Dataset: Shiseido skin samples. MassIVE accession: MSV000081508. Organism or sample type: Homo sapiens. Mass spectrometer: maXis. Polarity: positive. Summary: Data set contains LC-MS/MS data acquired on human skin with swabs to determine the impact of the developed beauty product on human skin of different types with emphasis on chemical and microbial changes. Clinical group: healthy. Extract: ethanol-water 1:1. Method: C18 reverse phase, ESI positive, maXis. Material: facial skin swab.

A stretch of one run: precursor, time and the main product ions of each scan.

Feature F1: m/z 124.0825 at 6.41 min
123.092 <30>
124.037 <21>
124.088 <100>

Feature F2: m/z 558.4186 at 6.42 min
125.099 <19>
133.082 <18>
201.109 <100>
229.139 <14>
245.182 <14>
271.251 <14>
283.262 <100>
284.263 <30>
295.126 <15>
311.814 <17>
321.199 <14>
346.374 <23>
350.053 <16>
375.805 <20>
399.901 <15>
410.893 <15>
419.298 <14>
434.228 <16>
445.895 <23>
446.825 <16>
450.821 <15>
456.792 <15>
492.426 <22>
503.258 <15>
522.559 <18>
529.469 <18>
540.006 <23>
555.408 <23>

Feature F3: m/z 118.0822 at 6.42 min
103.788 <2>
118.085 <100>

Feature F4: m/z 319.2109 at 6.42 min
88.984 <16>
123.128 <58>
201.854 <16>
202.955 <100>
203.907 <84>
222.147 <72>
226.226 <78>
232.935 <79>
237.119 <98>
254.920 <66>
270.901 <65>
278.221 <47>
284.243 <37>
292.034 <52>
308.880 <68>
309.101 <51>

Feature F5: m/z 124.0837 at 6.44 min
123.013 <28>
123.045 <22>
123.093 <29>
124.033 <32>
124.081 <100>

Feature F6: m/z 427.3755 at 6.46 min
324.325 <100>
324.374 <1>
325.329 <22>
326.332 <4>

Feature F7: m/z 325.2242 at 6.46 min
183.102 <61>
191.974 <68>
215.051 <58>
245.127 <50>
249.178 <93>
263.079 <56>
266.010 <69>
279.115 <76>
308.269 <58>
308.897 <47>
312.157 <100>
323.220 <53>

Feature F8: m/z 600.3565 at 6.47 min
103.117 <5>
118.086 <4>
133.085 <9>
144.078 <6>
145.099 <3>
177.114 <11>
191.123 <4>
221.139 <4>
227.199 <100>
227.234 <4>
255.134 <4>
256.214 <3>
258.243 <4>
359.200 <3>
359.279 <4>
361.676 <5>
363.171 <4>
403.175 <4>
405.794 <4>
425.516 <4>
495.281 <4>
534.760 <4>
536.281 <4>
579.376 <4>
579.862 <5>
587.814 <4>
597.358 <5>
597.881 <6>

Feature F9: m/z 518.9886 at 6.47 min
83.083 <24>
91.073 <22>
99.077 <23>
191.106 <23>
218.046 <28>
239.144 <51>
243.145 <35>
283.173 <19>
307.891 <19>
345.656 <20>
350.174 <25>
355.707 <25>
367.982 <32>
370.990 <26>
388.030 <32>
402.177 <21>
402.790 <24>
404.971 <21>
419.852 <43>
454.168 <19>
498.492 <32>
498.533 <23>
502.855 <21>
507.503 <100>
507.988 <43>
508.847 <40>
517.311 <40>
517.379 <61>

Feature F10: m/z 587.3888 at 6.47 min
125.091 <6>
131.064 <6>
153.053 <7>
165.991 <8>
177.112 <16>
227.198 <100>
228.201 <19>
233.065 <20>
245.137 <7>
254.981 <7>
277.096 <7>
283.170 <8>
308.158 <6>
321.121 <7>
360.300 <6>
474.964 <7>
503.340 <9>
510.276 <6>
536.303 <8>
553.340 <6>
553.864 <8>
556.356 <7>
564.334 <11>
565.327 <17>
569.390 <6>
578.470 <7>
585.382 <22>
585.887 <10>

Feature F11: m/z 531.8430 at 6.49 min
117.089 <33>
119.079 <30>
149.131 <31>
177.097 <28>
177.116 <36>
213.223 <43>
221.138 <100>
227.195 <31>
231.089 <37>
253.041 <29>
255.140 <29>
309.196 <30>
323.205 <32>
333.193 <30>
333.721 <28>
338.740 <29>
387.248 <31>
434.953 <31>
451.510 <37>
504.986 <29>
507.520 <28>
510.504 <31>
511.370 <30>
520.531 <34>
523.339 <46>
523.366 <39>
529.349 <61>
531.840 <86>

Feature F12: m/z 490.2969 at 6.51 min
85.097 <60>
89.064 <42>
90.062 <34>
131.091 <30>
132.103 <31>
133.086 <66>
177.111 <91>
221.131 <40>
266.205 <31>
281.698 <32>
283.181 <36>
315.659 <37>
325.129 <31>
331.185 <29>
360.749 <33>
391.164 <26>
395.219 <32>
403.820 <31>
409.171 <26>
428.847 <29>
457.308 <26>
465.246 <27>
479.336 <94>
487.287 <27>
487.798 <100>
488.318 <43>
488.363 <58>
488.796 <26>

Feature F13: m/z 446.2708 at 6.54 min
85.101 <29>
118.092 <32>
133.084 <100>
166.092 <30>
177.111 <81>
222.193 <34>
231.079 <39>
232.128 <32>
249.076 <34>
263.089 <34>
267.163 <33>
287.164 <29>
289.685 <32>
298.162 <39>
303.178 <63>
312.133 <41>
320.876 <34>
334.186 <38>
351.694 <39>
352.703 <31>
433.017 <36>
433.196 <40>
435.704 <31>
437.233 <34>
443.321 <34>
443.779 <57>
444.269 <40>
444.322 <32>

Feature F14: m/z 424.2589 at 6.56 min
143.069 <29>
177.114 <39>
179.111 <27>
213.218 <31>
220.926 <41>
222.136 <23>
247.090 <30>
249.934 <28>
262.184 <32>
262.865 <29>
272.874 <31>
277.000 <30>
277.107 <21>
284.857 <32>
287.146 <26>
324.326 <100>
329.188 <30>
342.166 <29>
353.192 <22>
379.180 <35>
379.316 <19>
385.170 <35>
397.164 <21>
408.194 <24>
415.183 <31>
419.137 <30>
420.701 <30>
421.766 <63>

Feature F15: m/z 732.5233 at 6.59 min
89.097 <61>
109.106 <67>
117.091 <83>
131.070 <47>
133.087 <49>
141.083 <53>
158.960 <48>
161.111 <47>
177.111 <100>
195.123 <70>
200.124 <46>
213.127 <68>
257.252 <56>
275.105 <62>
303.107 <43>
304.845 <44>
307.256 <49>
347.233 <71>
417.244 <56>
479.295 <53>
568.335 <58>
585.793 <50>
616.584 <76>
661.072 <54>
672.309 <86>
696.458 <45>
707.738 <45>
724.082 <76>

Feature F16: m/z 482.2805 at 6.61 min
89.059 <19>
103.072 <21>
177.112 <15>
183.086 <30>
183.174 <11>
227.202 <100>
228.207 <19>
229.207 <15>
231.095 <11>
236.979 <14>
271.258 <19>
277.088 <12>
280.195 <16>
347.190 <11>
361.191 <20>
376.171 <11>
377.889 <17>
414.306 <13>
424.491 <19>
430.042 <17>
439.723 <13>
440.222 <13>
451.208 <11>
457.270 <16>
465.373 <87>
466.378 <19>
467.389 <11>
480.325 <15>

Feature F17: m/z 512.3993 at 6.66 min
80.052 <11>
89.060 <17>
113.057 <11>
113.128 <10>
133.083 <29>
177.111 <12>
193.073 <7>
213.216 <9>
232.169 <9>
247.971 <9>
249.033 <10>
257.249 <20>
257.272 <13>
263.004 <8>
285.102 <10>
297.237 <8>
359.869 <7>
385.187 <7>
395.178 <10>
441.988 <9>
462.196 <8>
487.398 <9>
490.978 <8>
493.304 <7>
495.385 <100>
496.391 <13>
498.493 <11>
507.493 <18>

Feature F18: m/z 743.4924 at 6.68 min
99.045 <1>
103.074 <11>
109.103 <1>
127.117 <1>
133.088 <2>
147.102 <6>
191.127 <2>
192.123 <1>
221.138 <2>
225.179 <1>
227.200 <100>
227.236 <4>
228.148 <1>
228.202 <17>
229.207 <1>
235.149 <2>
253.174 <2>
271.226 <2>
283.257 <1>
315.263 <2>
359.287 <3>
433.229 <1>
461.250 <1>
496.336 <2>
725.432 <1>
740.454 <2>
740.931 <1>
741.477 <1>

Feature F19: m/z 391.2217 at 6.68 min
95.083 <41>
103.072 <52>
107.118 <50>
159.067 <100>
163.111 <44>
167.056 <46>
176.018 <37>
181.081 <63>
183.170 <37>
184.178 <40>
190.084 <93>
203.061 <48>
203.076 <59>
221.141 <37>
225.068 <53>
227.198 <61>
227.268 <51>
228.198 <37>
231.145 <40>
233.071 <61>
241.073 <45>
252.077 <38>
272.883 <46>
290.107 <40>
303.125 <50>
368.872 <46>
381.361 <73>
386.889 <39>

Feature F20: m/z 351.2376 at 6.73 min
185.074 <84>
191.088 <95>
215.958 <53>
244.906 <73>
272.145 <88>
273.158 <100>
343.729 <88>
349.203 <29>
349.254 <89>
349.312 <41>

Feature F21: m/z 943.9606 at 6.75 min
123.114 <40>
247.092 <52>
286.185 <50>
327.201 <59>
337.177 <33>
345.176 <49>
355.220 <36>
359.264 <34>
363.275 <63>
431.292 <66>
436.157 <41>
448.250 <57>
464.261 <38>
491.285 <63>
559.443 <48>
571.182 <51>
612.825 <55>
632.426 <56>
664.456 <33>
675.492 <53>
684.678 <100>
715.322 <42>
735.724 <48>
764.591 <59>
784.657 <42>
810.063 <36>
866.339 <54>
924.537 <38>

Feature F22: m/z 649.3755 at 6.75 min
184.074 <76>
277.103 <62>
281.246 <55>
283.264 <58>
295.186 <87>
301.230 <100>
322.270 <80>
323.840 <70>
333.188 <56>
333.354 <75>
334.247 <76>
351.244 <65>
387.366 <81>
391.740 <61>
401.772 <71>
423.171 <67>
461.035 <77>
465.278 <53>
467.368 <61>
487.296 <61>
565.298 <87>
578.966 <55>
580.189 <53>
591.215 <55>
629.225 <85>
646.921 <83>
647.345 <67>
647.409 <93>

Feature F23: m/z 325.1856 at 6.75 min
98.982 <18>
115.962 <29>
156.970 <11>
171.027 <8>
181.082 <46>
189.041 <15>
206.156 <11>
207.051 <27>
225.106 <36>
227.200 <100>
228.207 <28>
231.050 <18>
232.915 <21>
233.069 <39>
234.117 <50>
236.793 <25>
237.221 <16>
251.085 <27>
265.101 <31>
272.878 <23>
272.925 <25>
277.095 <41>
281.154 <30>
282.976 <20>
303.101 <21>
303.180 <25>
313.983 <14>
323.264 <26>

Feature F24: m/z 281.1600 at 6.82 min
177.039 <37>
190.089 <82>
207.053 <73>
216.888 <100>
227.203 <63>
249.933 <55>
251.072 <52>
257.119 <49>
263.901 <18>
272.921 <75>
277.093 <49>

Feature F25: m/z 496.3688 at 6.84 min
103.074 <2>
147.103 <2>
227.200 <100>
227.235 <2>
228.204 <15>
479.358 <3>
480.368 <1>

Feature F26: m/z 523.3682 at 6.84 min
95.103 <7>
96.859 <3>
102.948 <3>
103.077 <10>
147.101 <16>
187.041 <5>
227.200 <100>
228.204 <28>
271.244 <4>
278.187 <5>
311.913 <7>
315.259 <7>
327.193 <7>
359.286 <8>
367.802 <11>
371.851 <4>
452.245 <6>
457.168 <4>
459.182 <3>
488.807 <8>
489.349 <6>
498.501 <9>
499.003 <9>
505.299 <4>
507.501 <9>
511.013 <13>
511.514 <6>
520.404 <4>

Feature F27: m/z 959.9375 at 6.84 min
121.037 <72>
188.031 <58>
245.027 <66>
277.148 <67>
324.245 <65>
335.234 <55>
347.162 <78>
347.217 <65>
462.247 <47>
472.425 <79>
512.960 <52>
619.168 <47>
628.768 <59>
660.479 <73>
665.791 <63>
676.593 <50>
722.230 <83>
728.488 <95>
759.407 <53>
771.321 <52>
776.485 <63>
793.313 <48>
820.062 <48>
827.963 <60>
883.955 <74>
902.934 <100>
907.838 <84>
938.596 <61>

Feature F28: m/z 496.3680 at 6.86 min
103.073 <3>
147.100 <2>
227.200 <100>
228.203 <20>
229.207 <1>
359.276 <1>
479.358 <3>

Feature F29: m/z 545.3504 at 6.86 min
227.202 <47>
233.073 <69>
259.143 <71>
263.228 <44>
307.891 <75>
315.122 <50>
333.206 <40>
351.261 <45>
355.172 <58>
375.163 <100>
414.110 <43>
414.232 <56>
415.252 <37>
415.332 <39>
426.669 <64>
428.211 <53>
450.713 <58>
473.264 <66>
475.861 <72>
478.124 <63>
482.307 <57>
483.013 <41>
493.946 <45>
495.254 <58>
507.514 <81>
542.358 <39>
543.322 <65>
543.397 <47>

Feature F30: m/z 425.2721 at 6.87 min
109.099 <61>
163.109 <86>
179.038 <87>
181.090 <87>
185.129 <100>
225.104 <90>
243.180 <59>
281.181 <95>
284.121 <64>
288.919 <70>
340.315 <86>
355.217 <73>
359.250 <54>
367.166 <55>
397.154 <92>
407.241 <74>
423.193 <73>
423.248 <84>
423.382 <50>
